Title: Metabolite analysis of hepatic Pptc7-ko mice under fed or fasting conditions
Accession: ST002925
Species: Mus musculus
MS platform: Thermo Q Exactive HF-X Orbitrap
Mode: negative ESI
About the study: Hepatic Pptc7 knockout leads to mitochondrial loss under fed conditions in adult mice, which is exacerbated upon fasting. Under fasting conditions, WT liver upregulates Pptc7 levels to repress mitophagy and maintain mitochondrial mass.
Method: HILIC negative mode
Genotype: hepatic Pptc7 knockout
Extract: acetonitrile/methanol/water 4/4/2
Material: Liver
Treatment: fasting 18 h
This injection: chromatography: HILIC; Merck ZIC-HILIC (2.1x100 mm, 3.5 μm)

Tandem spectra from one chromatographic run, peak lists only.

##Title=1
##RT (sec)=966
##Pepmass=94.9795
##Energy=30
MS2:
76.969:1000
94.980:256

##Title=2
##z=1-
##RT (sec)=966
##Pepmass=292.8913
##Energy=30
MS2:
232.924:158
274.881:1000
292.891:246

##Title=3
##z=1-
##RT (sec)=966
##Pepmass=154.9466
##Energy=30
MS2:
59.013:1000
154.946:288

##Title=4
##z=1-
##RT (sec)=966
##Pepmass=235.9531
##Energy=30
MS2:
61.987:1000
217.909:51

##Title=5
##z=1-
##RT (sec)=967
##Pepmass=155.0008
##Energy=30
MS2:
59.013:1000

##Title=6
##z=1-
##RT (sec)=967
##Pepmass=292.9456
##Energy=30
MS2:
232.924:172
274.881:1000

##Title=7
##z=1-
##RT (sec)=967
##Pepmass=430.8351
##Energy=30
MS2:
412.825:1000

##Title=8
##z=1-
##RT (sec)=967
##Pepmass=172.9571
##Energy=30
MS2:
154.947:1000
172.957:130

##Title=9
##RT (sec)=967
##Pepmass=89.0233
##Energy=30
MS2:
71.013:21
87.008:23
89.023:1000

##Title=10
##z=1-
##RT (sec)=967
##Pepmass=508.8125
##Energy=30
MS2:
412.825:42
490.802:420
508.812:1000

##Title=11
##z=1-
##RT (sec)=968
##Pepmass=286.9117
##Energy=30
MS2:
232.924:1000

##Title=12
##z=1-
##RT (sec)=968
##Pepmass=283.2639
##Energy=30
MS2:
201.025:10
283.264:1000

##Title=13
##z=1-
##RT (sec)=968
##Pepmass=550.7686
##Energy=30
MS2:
274.881:118
300.037:28
532.758:546
550.769:1000

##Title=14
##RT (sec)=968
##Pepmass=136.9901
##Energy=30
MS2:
76.969:119
94.980:1000

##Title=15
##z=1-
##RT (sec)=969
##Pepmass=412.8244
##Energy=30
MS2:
82.953:18
412.825:1000

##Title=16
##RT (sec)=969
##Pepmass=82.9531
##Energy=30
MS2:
66.958:36
82.953:1000

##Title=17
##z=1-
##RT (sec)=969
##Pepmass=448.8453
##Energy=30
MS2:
412.825:1000

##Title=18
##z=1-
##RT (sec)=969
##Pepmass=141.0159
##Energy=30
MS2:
52.375:140
52.874:142
53.654:120
54.601:113
55.758:119
56.553:119
56.623:113
59.013:1000
59.585:117
74.054:120
76.294:131
85.659:123
93.313:126
95.387:142
97.701:145
107.272:152
115.191:121

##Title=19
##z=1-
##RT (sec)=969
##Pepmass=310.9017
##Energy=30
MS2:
274.881:1000
292.891:572

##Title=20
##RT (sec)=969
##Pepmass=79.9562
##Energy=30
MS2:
51.300:12
51.458:10
53.544:12
54.082:11
71.677:12
72.941:13
73.462:11
74.544:13
77.940:12
79.956:1000

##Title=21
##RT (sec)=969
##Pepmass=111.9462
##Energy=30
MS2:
52.949:1000
58.033:895
63.012:957

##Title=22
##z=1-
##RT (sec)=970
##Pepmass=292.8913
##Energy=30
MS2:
232.924:167
274.881:1000
292.891:250

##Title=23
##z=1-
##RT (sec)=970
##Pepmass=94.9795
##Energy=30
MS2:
76.969:1000
94.980:254

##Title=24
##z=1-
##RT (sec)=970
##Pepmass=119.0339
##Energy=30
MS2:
50.269:859
55.660:808
59.366:855
65.285:826
70.709:890
81.056:947
83.772:842
84.715:1000
102.268:860
116.813:867

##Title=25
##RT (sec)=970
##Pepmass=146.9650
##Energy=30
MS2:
61.987:1000
63.999:63
64.015:59
75.021:62
100.029:59
103.115:61

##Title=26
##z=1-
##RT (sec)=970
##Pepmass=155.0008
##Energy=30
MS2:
59.013:1000

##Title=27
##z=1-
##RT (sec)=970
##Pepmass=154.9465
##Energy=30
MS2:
59.013:1000
136.936:41
154.947:353

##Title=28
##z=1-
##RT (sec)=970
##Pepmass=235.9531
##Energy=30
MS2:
61.987:1000
217.909:47

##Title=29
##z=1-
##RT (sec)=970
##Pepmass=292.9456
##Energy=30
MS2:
232.924:168
274.881:1000

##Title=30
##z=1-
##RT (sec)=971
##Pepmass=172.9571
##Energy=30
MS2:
154.947:1000
172.957:131

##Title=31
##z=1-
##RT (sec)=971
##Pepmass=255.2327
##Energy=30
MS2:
154.947:119
172.957:123
176.929:8
194.939:20
236.938:11
255.233:1000

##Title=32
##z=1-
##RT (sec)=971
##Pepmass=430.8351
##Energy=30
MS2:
412.825:1000

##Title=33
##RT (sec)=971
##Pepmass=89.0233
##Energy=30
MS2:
59.028:10
71.013:23
79.930:11
85.881:12
87.008:24
89.023:1000

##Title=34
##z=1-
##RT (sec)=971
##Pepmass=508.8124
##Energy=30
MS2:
412.824:55
490.801:403
508.812:1000

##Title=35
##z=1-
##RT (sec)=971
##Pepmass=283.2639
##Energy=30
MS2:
201.025:7
283.264:1000

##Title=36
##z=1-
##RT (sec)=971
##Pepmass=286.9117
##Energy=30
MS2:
232.924:1000

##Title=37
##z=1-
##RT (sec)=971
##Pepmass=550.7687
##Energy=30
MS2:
226.925:37
274.881:87
508.813:39
532.758:565
550.769:1000

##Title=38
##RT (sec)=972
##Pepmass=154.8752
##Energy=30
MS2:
59.013:1000

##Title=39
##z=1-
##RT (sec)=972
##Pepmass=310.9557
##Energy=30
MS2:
274.881:1000
292.891:577

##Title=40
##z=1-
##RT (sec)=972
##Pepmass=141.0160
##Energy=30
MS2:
50.952:105
59.013:1000
81.011:127
97.971:132
